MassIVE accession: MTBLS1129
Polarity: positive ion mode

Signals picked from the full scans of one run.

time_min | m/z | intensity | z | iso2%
2.62 | 312.910 | 1.2e4 | - | -
2.62 | 598.353 | 9.6e3 | 1 | -
2.62 | 411.215 | 8.8e3 | 3 | -
2.62 | 485.271 | 8.2e3 | - | -
2.62 | 429.189 | 8.0e3 | 3 | -
2.62 | 350.206 | 7.5e3 | 2 | -
2.62 | 612.309 | 6.7e3 | - | -
2.62 | 442.746 | 6.1e3 | - | -
2.62 | 399.521 | 5.7e3 | 3 | -
2.62 | 308.401 | 4.9e3 | - | -
2.62 | 643.779 | 4.1e3 | - | -
2.63 | 442.590 | 1.8e4 | 3 | -
2.63 | 476.274 | 1.8e4 | 2 | -
2.63 | 616.320 | 1.4e4 | 2 | -
2.63 | 594.314 | 1.0e4 | 2 | -
2.63 | 609.278 | 9.6e3 | 2 | -
2.63 | 464.853 | 8.0e3 | 3 | -
2.63 | 663.381 | 5.4e3 | - | -
2.63 | 696.778 | 4.4e3 | 2 | -
2.63 | 409.214 | 4.3e3 | 2 | -
2.63 | 574.495 | 3.5e3 | - | -
2.63 | 435.226 | 3.5e3 | - | -
2.63 | 597.321 | 1.5e4 | 2 | -
2.63 | 522.598 | 1.1e4 | 3 | -
2.63 | 481.593 | 9.4e3 | 3 | -
2.63 | 464.859 | 7.6e3 | 3 | -
2.63 | 508.775 | 7.4e3 | 2 | -
2.63 | 396.546 | 6.7e3 | 3 | -
2.63 | 336.245 | 5.4e3 | - | -
2.63 | 525.807 | 4.8e3 | - | -
2.63 | 224.498 | 4.6e3 | - | -
2.63 | 574.697 | 3.6e3 | - | -
2.64 | 750.393 | 9.9e3 | 2 | -
2.64 | 272.933 | 6.9e3 | - | -
2.64 | 385.188 | 6.6e3 | - | -
2.64 | 351.702 | 5.2e3 | 2 | -
2.64 | 392.208 | 5.0e3 | - | -
2.64 | 385.438 | 4.7e3 | - | -
2.64 | 218.974 | 4.2e3 | - | -
2.64 | 647.796 | 4.1e3 | 2 | -
